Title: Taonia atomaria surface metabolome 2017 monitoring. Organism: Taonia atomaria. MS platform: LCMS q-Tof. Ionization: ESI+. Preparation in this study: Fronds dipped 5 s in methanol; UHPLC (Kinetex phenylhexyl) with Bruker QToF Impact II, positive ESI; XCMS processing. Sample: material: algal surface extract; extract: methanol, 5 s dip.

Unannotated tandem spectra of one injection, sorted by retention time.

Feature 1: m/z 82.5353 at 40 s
#Peak m/z	abundance
53.014	52
58.997	132
68.050	49
69.027	118
71.029	328
72.027	61
77.008	126
78.032	244
79.003	50
80.034	999
81.033	139

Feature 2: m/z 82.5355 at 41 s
#Peak m/z	abundance
58.997	74
69.027	72
71.029	288
72.028	60
77.009	67
80.034	999
81.033	197

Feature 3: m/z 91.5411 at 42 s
#Peak m/z	abundance
58.997	44
62.023	70
71.029	712
72.028	40
80.034	999
81.033	52
82.014	70
89.041	58

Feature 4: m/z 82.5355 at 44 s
#Peak m/z	abundance
58.998	88
69.027	64
71.029	313
72.028	53
77.008	85
78.032	43
80.034	999
81.033	137

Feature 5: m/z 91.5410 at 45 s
#Peak m/z	abundance
71.029	563
80.034	999
81.034	55
82.014	81
89.040	81

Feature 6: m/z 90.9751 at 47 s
#Peak m/z	abundance
58.998	71
62.981	59
71.029	280
72.028	112
80.034	999
81.033	71
82.012	52
83.038	120
87.042	92
89.040	222

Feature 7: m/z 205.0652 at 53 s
#Peak m/z	abundance
55.933	49
64.015	58
80.947	999
82.998	40
83.012	40
85.028	92
96.922	88
137.030	46
142.036	64
160.044	46
164.921	142
205.067	916

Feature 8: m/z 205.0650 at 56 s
#Peak m/z	abundance
61.029	47
80.947	999
82.945	72
82.997	48
85.028	45
86.997	49
87.994	71
88.990	92
90.976	44
119.020	54
124.026	86
125.012	101
125.026	53
128.019	55
137.029	107
137.998	55
140.971	49
142.036	104
146.029	93
146.959	60
147.029	50
147.969	57
160.045	184
161.015	78
164.920	454
167.952	43
191.983	44
205.068	631

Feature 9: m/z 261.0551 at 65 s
#Peak m/z	abundance
80.948	999
82.945	385
164.920	84
205.069	234
229.034	55
261.058	76

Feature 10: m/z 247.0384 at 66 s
#Peak m/z	abundance
80.948	388
82.944	58
112.895	45
148.982	41
174.872	41
205.068	999
206.074	85
216.935	44
217.941	43
229.031	95

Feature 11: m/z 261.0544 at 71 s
#Peak m/z	abundance
80.948	999
82.945	322
164.920	188
205.055	40
205.069	295
223.067	51
229.031	111
261.058	239

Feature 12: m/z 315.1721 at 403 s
#Peak m/z	abundance
67.056	328
69.068	307
79.057	398
84.961	349
94.064	335
100.112	363
105.070	370
111.079	608
123.045	314
139.073	321
156.998	999
171.019	419
172.996	650
176.997	328
180.119	370
189.068	342
195.139	314
211.168	335
241.973	314
249.191	321
254.191	384
255.126	349
255.153	426
268.998	321
271.872	314
275.106	747
286.216	335
313.234	643

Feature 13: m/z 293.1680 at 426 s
#Peak m/z	abundance
76.076	33
89.058	46
101.062	46
105.001	41
111.007	37
115.037	53
129.026	33
131.002	38
139.003	56
153.035	35
157.049	762
176.931	37
177.999	37
189.164	45
190.042	32
195.140	35
203.128	86
205.081	40
215.146	37
227.944	40
234.153	39
246.951	41
251.167	48
252.191	35
253.168	34
262.120	38
264.157	34
293.172	999

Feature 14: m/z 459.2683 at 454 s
#Peak m/z	abundance
91.054	77
121.013	572
123.009	53
137.008	380
138.009	47
153.003	199
155.019	154
171.014	846
172.015	86
173.011	42
194.031	47
263.127	149
264.132	42
279.125	49
281.138	218
282.141	81
283.135	54
297.132	129
298.137	40
299.150	999
300.151	270
301.147	89
315.143	62

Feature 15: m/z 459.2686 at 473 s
#Peak m/z	abundance
91.054	107
121.013	422
122.014	55
137.008	382
153.004	202
155.019	114
171.014	650
172.015	59
194.030	46
203.124	47
263.128	194
279.123	119
281.138	248
282.142	75
297.134	153
298.136	40
299.149	999
300.151	190
301.146	72
315.144	102
441.264	68
459.274	154

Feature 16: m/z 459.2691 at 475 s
#Peak m/z	abundance
121.014	474
122.013	61
137.008	352
138.009	55
153.003	182
155.019	154
171.014	629
172.015	76
263.128	183
264.132	45
279.122	111
281.139	276
282.141	63
297.134	131
299.149	999
300.151	207
301.147	79
315.143	89
441.265	45
459.275	196

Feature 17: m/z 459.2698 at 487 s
#Peak m/z	abundance
91.054	68
121.013	501
122.014	49
137.008	417
138.008	55
153.003	187
155.018	136
171.014	659
172.013	66
263.128	175
279.123	67
281.138	256
282.140	84
297.134	129
299.149	999
300.151	215
301.146	61
315.143	70
441.264	44
459.274	166

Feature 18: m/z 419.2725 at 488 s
#Peak m/z	abundance
91.054	10
109.102	10
123.044	6
194.941	9
203.015	11
212.951	14
214.045	6
216.056	6
220.019	8
251.161	54
252.162	13
279.156	143
280.157	16
280.994	19
281.992	16
288.140	6
290.058	6
295.005	8
319.224	13
357.169	6
359.218	24
401.267	8
417.185	7
417.261	84
419.277	999

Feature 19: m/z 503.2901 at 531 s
#Peak m/z	abundance
135.116	61
443.276	999
444.280	203
500.392	96

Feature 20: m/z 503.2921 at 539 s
#Peak m/z	abundance
383.256	473
384.259	81
443.277	999
444.281	276
503.297	699

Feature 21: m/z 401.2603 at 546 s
#Peak m/z	abundance
57.070	7
80.947	7
81.033	7
81.070	20
82.073	7
94.077	8
95.086	12
107.085	10
109.101	11
133.100	7
135.116	10
139.112	8
159.118	6
173.135	7
177.163	6
182.090	7
201.163	7
296.294	13
311.294	7
313.166	6
324.089	6
325.091	6
327.156	8
359.219	7
367.199	6
368.111	11
398.240	6
401.265	999

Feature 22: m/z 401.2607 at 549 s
#Peak m/z	abundance
55.053	7
69.069	6
81.070	11
93.070	8
135.116	7
147.116	6
149.132	6
159.117	7
163.147	5
340.125	5
401.266	999

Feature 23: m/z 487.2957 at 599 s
#Peak m/z	abundance
427.281	490
428.284	116
469.293	25
487.302	999

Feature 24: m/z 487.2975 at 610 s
#Peak m/z	abundance
427.282	999
428.285	275
429.289	42
487.303	519

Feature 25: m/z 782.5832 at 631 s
#Peak m/z	abundance
184.073	5
478.354	10
504.369	7
522.379	7
780.579	38
782.594	999

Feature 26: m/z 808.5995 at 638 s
#Peak m/z	abundance
184.073	6
429.297	8
504.368	25
505.371	7
522.378	19
806.594	136
808.609	999

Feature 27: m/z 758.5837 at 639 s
#Peak m/z	abundance
184.072	7
474.379	6
502.351	5
756.578	49
758.594	999

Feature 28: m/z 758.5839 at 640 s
#Peak m/z	abundance
456.368	5
474.378	6
502.355	6
520.363	5
653.510	6
756.580	35
758.594	999

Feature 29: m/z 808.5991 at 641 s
#Peak m/z	abundance
184.073	11
504.369	21
505.370	9
522.379	17
703.527	11
806.595	140
808.610	999

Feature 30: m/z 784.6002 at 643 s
#Peak m/z	abundance
144.101	5
480.368	12
498.379	6
504.370	9
522.379	8
782.594	121
784.610	999

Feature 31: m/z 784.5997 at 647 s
#Peak m/z	abundance
184.074	7
480.368	11
498.378	6
504.364	6
522.379	9
782.594	131
784.610	999

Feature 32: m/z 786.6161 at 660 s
#Peak m/z	abundance
184.073	11
285.219	11
285.243	14
305.210	59
306.216	16
313.274	13
333.243	14
359.258	24
360.264	11
482.383	10
522.379	13
603.533	12
782.592	13
783.594	21
784.610	251
786.625	999

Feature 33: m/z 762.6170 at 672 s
#Peak m/z	abundance
309.242	32
333.243	34
393.297	58
394.300	16
425.359	31
474.381	13
575.502	21
758.591	15
759.600	27
760.610	327
762.625	999

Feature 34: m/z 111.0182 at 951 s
#Peak m/z	abundance
68.994	75
72.937	58
74.999	41
77.998	165
87.004	811
88.005	102
90.948	78
93.008	53
94.013	54
95.011	86
96.010	999
97.010	127
98.013	138
98.940	49
99.012	155
99.949	50
100.011	120
105.014	270
106.015	128
107.014	56
108.958	114
109.022	78

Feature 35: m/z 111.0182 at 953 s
#Peak m/z	abundance
68.993	99
72.936	52
77.998	255
81.938	62
82.996	43
87.004	999
93.007	46
96.009	834
97.009	76
98.013	49
99.012	67
105.014	118
106.015	77
108.959	61
